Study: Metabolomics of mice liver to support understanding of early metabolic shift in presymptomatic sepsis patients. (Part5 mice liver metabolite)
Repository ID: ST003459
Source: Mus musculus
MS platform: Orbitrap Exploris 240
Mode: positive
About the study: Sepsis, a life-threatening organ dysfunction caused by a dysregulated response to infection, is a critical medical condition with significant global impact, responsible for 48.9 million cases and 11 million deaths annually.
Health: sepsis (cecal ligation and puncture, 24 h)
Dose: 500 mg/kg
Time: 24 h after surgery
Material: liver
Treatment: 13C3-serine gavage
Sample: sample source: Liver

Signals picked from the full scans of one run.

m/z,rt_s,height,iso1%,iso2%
502.130,251,2.8e5,40,-
221.095,253,3.8e5,10,-
367.143,253,5.1e5,20,-
237.090,253,2.4e5,13,-
475.287,253,2.1e5,28,-
143.081,254,4.8e5,8,-
268.140,255,4.9e5,18,-
90.055,255,2.7e5,-,-
74.096,255,3.9e5,-,-
69.045,255,3.9e5,-,-
140.056,256,1.1e6,-,-
138.043,256,6.8e5,10,-
175.002,256,3.6e5,-,-
342.177,256,2.1e5,-,-
273.084,257,1.9e6,23,8
295.066,257,1.1e6,17,7
132.066,257,3.3e5,6,-
236.971,257,2.8e5,-,-
114.055,257,1.8e5,-,-
90.055,257,6.3e5,3,-
232.129,258,1.4e6,11,-
335.006,258,4.1e5,20,40
344.709,259,2.9e5,38,-
382.717,260,5.1e5,32,-
255.481,260,1.8e5,-,-
89.964,260,4.4e5,-,-
146.118,262,4.2e5,8,-
319.140,262,2.4e5,20,-
317.193,262,2.1e5,-,-
345.250,262,2.0e5,-,-
503.282,262,1.9e5,-,-
167.091,262,6.6e5,7,-
273.108,262,2.6e5,-,-
112.051,263,1.8e6,-,-
262.129,263,1.2e6,13,-
226.082,263,5.2e5,-,-
152.107,263,5.0e5,11,-
202.071,263,3.7e5,-,-
200.128,263,2.6e5,-,-
184.060,263,2.1e5,-,-
228.098,263,2.0e5,-,-
204.078,263,1.9e5,-,-
403.230,264,1.2e6,16,-
246.145,264,1.2e6,10,-
189.073,264,6.9e5,6,-
264.101,264,4.3e5,-,-
228.134,264,4.1e5,12,-
229.118,264,3.8e5,-,-
201.123,264,2.2e5,-,-
136.076,264,1.7e6,7,-
123.044,264,5.0e5,-,-
269.113,264,4.8e5,-,-
147.044,264,3.9e5,-,-
282.006,264,3.1e5,-,-
119.049,264,2.5e5,-,-
472.749,265,1.0e6,43,-
289.151,265,6.1e5,-,-
252.151,265,2.7e5,-,-
272.124,265,2.1e5,-,-
205.118,266,8.9e5,11,-
187.108,266,5.6e5,-,-
69.045,266,3.9e5,-,-
134.081,266,2.3e5,-,-
158.154,267,1.2e6,10,-
207.080,267,8.6e5,-,-
104.053,267,7.1e5,-,-
258.181,267,4.7e5,-,-
233.113,267,4.2e5,-,-
176.128,267,3.8e5,-,-
237.145,267,2.0e5,-,-
269.161,268,1.6e6,13,-
345.224,268,6.7e5,14,-
202.119,268,3.7e5,-,-
236.113,269,2.0e6,16,-
258.108,269,1.4e6,-,-
186.076,269,1.2e6,14,-
126.066,269,1.0e6,-,-
258.095,269,6.7e5,-,-
290.182,269,6.1e5,-,-
126.055,269,4.0e5,-,-
144.066,269,3.0e5,-,-
84.044,269,2.4e5,-,-
138.055,269,2.3e5,-,-
304.139,269,2.2e5,-,-
343.161,269,3.0e5,37,27
260.197,270,2.0e6,13,-
186.124,270,9.6e5,18,-
318.177,270,8.3e5,14,-
371.240,270,6.8e5,26,-
616.169,271,1.9e6,-,-
309.592,271,1.6e6,39,-
617.172,271,1.4e6,-,-
618.176,271,9.7e5,48,-
249.108,271,8.5e5,-,-
227.103,271,5.9e5,9,-
217.118,271,5.7e5,9,-
669.084,271,3.9e5,-,-
130.050,271,3.5e5,-,-
116.071,271,3.3e5,-,-
670.088,271,2.9e5,-,-
